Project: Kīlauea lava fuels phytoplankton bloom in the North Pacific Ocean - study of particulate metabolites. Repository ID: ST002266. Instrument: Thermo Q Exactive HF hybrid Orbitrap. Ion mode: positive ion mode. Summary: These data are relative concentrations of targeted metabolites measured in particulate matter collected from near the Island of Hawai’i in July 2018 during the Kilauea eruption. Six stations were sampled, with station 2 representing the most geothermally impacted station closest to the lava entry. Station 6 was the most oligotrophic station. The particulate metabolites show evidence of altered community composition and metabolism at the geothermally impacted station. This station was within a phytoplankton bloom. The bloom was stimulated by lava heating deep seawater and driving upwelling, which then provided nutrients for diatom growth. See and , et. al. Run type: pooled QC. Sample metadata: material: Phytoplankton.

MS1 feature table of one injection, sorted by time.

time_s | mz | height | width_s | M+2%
327 | 95.0443 | 2.4e5 | 23 | -
327 | 123.5498 | 4.0e4 | 10 | -
327 | 191.1642 | 3.8e4 | 6 | -
327 | 147.0663 | 3.5e4 | 3 | -
327 | 120.0238 | 2.8e5 | 6 | -
327 | 210.1126 | 3.1e4 | 57 | -
328 | 316.1755 | 1.8e5 | 3 | -
328 | 94.5460 | 1.5e5 | 12 | -
328 | 344.2068 | 1.5e5 | 3 | -
328 | 281.1747 | 1.2e5 | 3 | -
328 | 110.0092 | 4.3e4 | 11 | -
328 | 99.0141 | 3.6e4 | 7 | -
328 | 119.0687 | 4.0e5 | 104 | -
328 | 278.0271 | 3.4e5 | 26 | -
328 | 339.0687 | 2.5e5 | 211 | -
328 | 222.1124 | 1.6e5 | 662 | -
328 | 102.0916 | 1.2e5 | 4 | -
328 | 354.0330 | 4.6e4 | 12 | -
328 | 134.0965 | 4.3e4 | 36 | -
328 | 198.1853 | 4.0e4 | 13 | -
328 | 95.5460 | 3.2e4 | 19 | -
329 | 100.0761 | 5.9e5 | 57 | -
329 | 293.9994 | 9.6e4 | 19 | -
329 | 317.0910 | 5.6e4 | 9 | -
329 | 274.0896 | 5.5e4 | 10 | -
329 | 162.9980 | 4.3e4 | 143 | -
329 | 112.0375 | 4.1e4 | 24 | -
329 | 228.2321 | 3.9e4 | 24 | -
329 | 348.9325 | 3.5e4 | 93 | -
329 | 315.0955 | 3.2e4 | 50 | -
329 | 329.0398 | 3.1e4 | 19 | -
329 | 124.0415 | 1.7e5 | 8 | -
329 | 213.9246 | 1.1e5 | 5 | -
329 | 299.1618 | 6.2e4 | 3 | -
329 | 187.1264 | 3.6e4 | 19 | -
329 | 272.9975 | 3.2e4 | 8 | -
331 | 110.5222 | 4.9e5 | 6 | -
331 | 144.0429 | 1.2e5 | 299 | -
332 | 120.0238 | 2.8e5 | 15 | -
332 | 585.4001 | 1.6e5 | 3 | -
334 | 189.0648 | 4.1e4 | 26 | -
334 | 130.0864 | 3.7e4 | 88 | -
334 | 132.0353 | 3.1e4 | 28 | -
334 | 195.0507 | 3.1e4 | 17 | -
334 | 102.0917 | 1.1e5 | 6 | -
335 | 148.1058 | 6.6e4 | 6 | -
335 | 193.1273 | 6.5e4 | 3 | -
335 | 213.1482 | 4.2e4 | 7 | -
335 | 279.0305 | 3.4e4 | 47 | -
335 | 199.0535 | 3.1e4 | 17 | -
335 | 99.0141 | 5.4e4 | 11 | -
335 | 143.0038 | 3.7e4 | 25 | -
335 | 249.1850 | 3.2e4 | 18 | -
336 | 110.5221 | 4.8e5 | 5 | -
336 | 420.1820 | 3.6e4 | 4 | -
336 | 327.2004 | 4.2e4 | 11 | -
336 | 118.0472 | 3.1e4 | 3 | -
337 | 140.9512 | 3.3e4 | 28 | -
337 | 185.1147 | 3.2e4 | 11 | -
337 | 94.5459 | 1.5e5 | 11 | -
337 | 339.1579 | 9.0e4 | 3 | -
337 | 340.1635 | 5.2e4 | 3 | -
337 | 296.1409 | 4.5e4 | 2 | -
337 | 192.9764 | 3.4e4 | 32 | -
338 | 109.0227 | 3.9e5 | 24 | -
338 | 140.0682 | 3.4e4 | 35 | -
338 | 95.0496 | 7.0e5 | 3 | -
338 | 182.1540 | 4.0e4 | 2 | -
339 | 122.4769 | 4.2e4 | 4 | -
339 | 112.0183 | 2.7e5 | 273 | -
339 | 101.9798 | 1.9e5 | 4 | -
339 | 124.0413 | 1.6e5 | 8 | -
339 | 213.9240 | 1.4e5 | 4 | -
339 | 144.8898 | 8.4e4 | 4 | -
339 | 166.8988 | 7.3e4 | 4 | -
339 | 109.9593 | 6.0e4 | 4 | -
339 | 98.0424 | 3.1e4 | 6 | -
340 | 95.0496 | 6.5e5 | 2 | -
340 | 249.0953 | 1.8e5 | 3 | -
340 | 102.0880 | 1.5e5 | 6 | -
340 | 214.2532 | 1.2e5 | 7 | -
340 | 145.0733 | 7.2e4 | 7 | -
340 | 243.0877 | 6.3e4 | 2 | -
340 | 138.9313 | 6.2e4 | 4 | -
340 | 167.1256 | 6.1e4 | 8 | -
340 | 122.4755 | 5.7e4 | 4 | -
340 | 110.0807 | 5.5e4 | 6 | -
340 | 139.1037 | 5.3e4 | 7 | -
340 | 122.6181 | 4.7e4 | 8 | -
340 | 97.9407 | 4.5e4 | 3 | -
340 | 154.8887 | 4.4e4 | 6 | -
340 | 146.8862 | 3.8e4 | 3 | -
340 | 110.9776 | 3.5e4 | 3 | -
340 | 118.0190 | 3.4e4 | 3 | -
340 | 147.0736 | 3.4e4 | 6 | -
340 | 155.0913 | 3.4e4 | 5 | -
341 | 157.0860 | 3.3e4 | 14 | -
341 | 102.0912 | 9.9e4 | 10 | -
341 | 839.5359 | 4.9e4 | 2 | -
341 | 199.9966 | 3.3e4 | 3 | -
